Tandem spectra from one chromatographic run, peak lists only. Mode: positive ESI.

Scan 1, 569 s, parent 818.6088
146.9552=24|184.0508=100|635.5364=25
636.5410=13|759.5326=80|760.5363=50
761.5416=13|798.5975=23|816.6022=71
818.6070=69

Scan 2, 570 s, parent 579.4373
107.0540=2|121.0713=2|147.0894=2
291.1808=2|293.1945=27|294.1992=5
295.2124=3|325.2013=2|577.4220=23
579.4364=100

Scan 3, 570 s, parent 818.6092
104.0754=11|146.9556=23|184.0505=100
635.5383=22|759.5333=70|760.5364=40
798.5932=26|799.6024=12|816.6017=69
818.6061=70

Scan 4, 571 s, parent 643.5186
262.2374=75|263.2395=15|280.2492=34
500.4794=98|501.4821=42|502.4919=24
518.4897=100|519.4934=37|520.5049=28
641.4708=20

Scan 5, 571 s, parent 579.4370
147.0899=3|159.0925=3|173.1094=2
267.1943=3|293.1953=24|294.1978=4
295.2100=3|325.2024=3|577.4205=29
579.4368=100

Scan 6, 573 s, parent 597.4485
173.1099=2|311.1870=2|339.1832=5
341.1981=10|342.2000=2|343.2127=4
453.2910=3|594.4182=3|595.4343=19
597.4476=100

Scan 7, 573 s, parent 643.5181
262.2370=64|264.2521=14|280.2488=28
500.4784=100|501.4818=41|502.4901=22
518.4903=90|519.4931=32|520.5036=28
641.4709=22

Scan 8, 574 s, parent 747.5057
184.0507=52|185.0554=4|313.2625=2
428.3689=2|491.2569=6|497.3041=16
498.3093=5|744.5881=3|745.5937=2
747.5049=100

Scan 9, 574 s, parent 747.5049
184.0504=50|185.0543=4|491.2579=8
492.2610=2|497.3043=19|498.3082=5
603.5357=2|744.5884=3|745.5889=2
747.5051=100

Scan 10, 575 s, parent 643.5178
262.2368=69|264.2531=22|280.2495=25
500.4788=100|501.4816=39|502.4926=29
518.4904=97|519.4911=33|520.5038=31
641.4714=18

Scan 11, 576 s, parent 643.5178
262.2374=65|264.2523=31|280.2490=33
500.4785=100|501.4839=37|502.4931=31
518.4886=94|519.4936=35|520.5033=32
641.4762=24

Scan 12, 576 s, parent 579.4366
107.0526=8|159.0907=8|173.1090=5
267.1945=6|291.1769=6|293.1931=17
325.2021=49|326.2054=11|577.4214=35
579.4351=100

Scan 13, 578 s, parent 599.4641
133.0733=1|267.1955=1|341.1981=2
343.2116=1|581.4551=2|582.4559=1
596.4365=3|597.4451=10|599.4636=100

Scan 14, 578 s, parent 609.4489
121.0715=1|297.1935=1|325.2013=1
353.1976=6|354.2005=1|355.1812=2
357.1927=1|606.4608=1|607.4409=3
609.4483=100

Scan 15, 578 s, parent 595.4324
267.1948=5|325.2058=5|337.1638=7
339.1792=13|341.1967=21|343.2151=7
581.4507=9|592.4476=5|593.4166=71
595.4326=100

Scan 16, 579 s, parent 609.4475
119.0556=3|341.2005=3|353.1991=3
355.1784=3|561.4284=4|563.4424=2
606.4702=2|607.4338=6|607.4573=6
609.4481=100

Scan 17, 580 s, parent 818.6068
146.9548=32|184.0509=81|613.5525=16
635.5421=34|759.5344=100|760.5385=59
798.5926=27|815.5659=53|816.5982=77
818.6084=91

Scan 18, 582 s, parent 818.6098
146.9550=17|184.0504=65|635.5380=35
636.5388=20|759.5325=100|760.5381=59
798.5941=22|815.5671=40|816.6006=70
818.6065=94

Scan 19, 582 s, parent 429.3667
149.0700=14|163.0875=17|165.0662=100
166.0696=11|175.0884=6|177.0678=16
191.0853=19|205.1026=16|219.1181=10
429.3659=13

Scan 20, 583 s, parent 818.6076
146.9556=34|184.0500=62|613.5549=12
635.5393=32|759.5349=100|760.5360=52
798.5909=18|815.5688=70|816.5991=92
818.6075=78

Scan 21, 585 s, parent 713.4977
184.0505=8|355.1771=3|369.1932=18
370.1995=3|387.2034=3|429.2178=9
430.2225=3|653.4799=5|711.5397=9
713.4985=100

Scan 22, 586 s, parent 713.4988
184.0506=17|369.1946=19|370.2025=6
429.2183=11|430.2201=3|653.4723=5
654.4781=4|710.5189=3|711.5409=45
713.4988=100

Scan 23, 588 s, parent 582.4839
145.0741=30|147.0905=28|211.1288=40
267.1954=100|284.2227=43|285.2091=39
325.2012=82|579.4369=58|580.4409=39
582.4810=46

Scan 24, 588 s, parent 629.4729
84.9932=10|341.1967=11|371.2093=22
373.2262=33|374.2266=8|626.4768=12
626.5364=44|627.4571=74|627.5378=27
629.4717=100

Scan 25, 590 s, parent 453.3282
187.0143=100|188.0176=12|205.0262=3
453.3280=13

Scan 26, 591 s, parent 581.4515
107.0539=1|147.0903=1|159.0914=2
211.1297=1|267.1953=2|325.2018=4
540.4788=1|578.4255=1|579.4374=12
581.4527=100

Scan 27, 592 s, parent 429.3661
149.0694=18|163.0861=19|165.0667=100
166.0709=11|177.0673=20|191.0848=17
205.1016=20|219.1174=9|427.1995=7
429.3656=15

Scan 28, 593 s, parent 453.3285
184.8648=4|187.0139=100|188.0164=11
226.1955=4|300.3114=3|451.2316=5
453.3310=10

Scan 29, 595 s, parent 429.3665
149.0708=19|163.0868=15|165.0666=100
166.0701=10|177.0669=25|191.0839=15
205.1006=17|219.1173=9|427.2988=9
429.3684=15

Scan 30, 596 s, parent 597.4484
309.2075=4|339.1826=12|341.1987=9
343.2149=8|397.2256=4|579.4364=6
580.4382=4|594.4564=5|595.4340=100
597.4474=67

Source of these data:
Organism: Sarcophyton trocheliophorum
Instrument: maXis
Latitude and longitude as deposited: 7.08 N, 134.26 E
Extract: dichloromethane-methanol (1:1)
Material: soft coral tissue, dried
Method: C18 reverse phase, ESI positive, maXis
Data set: Sarcophyton coral samples from Palau
Keywords: coral
MassIVE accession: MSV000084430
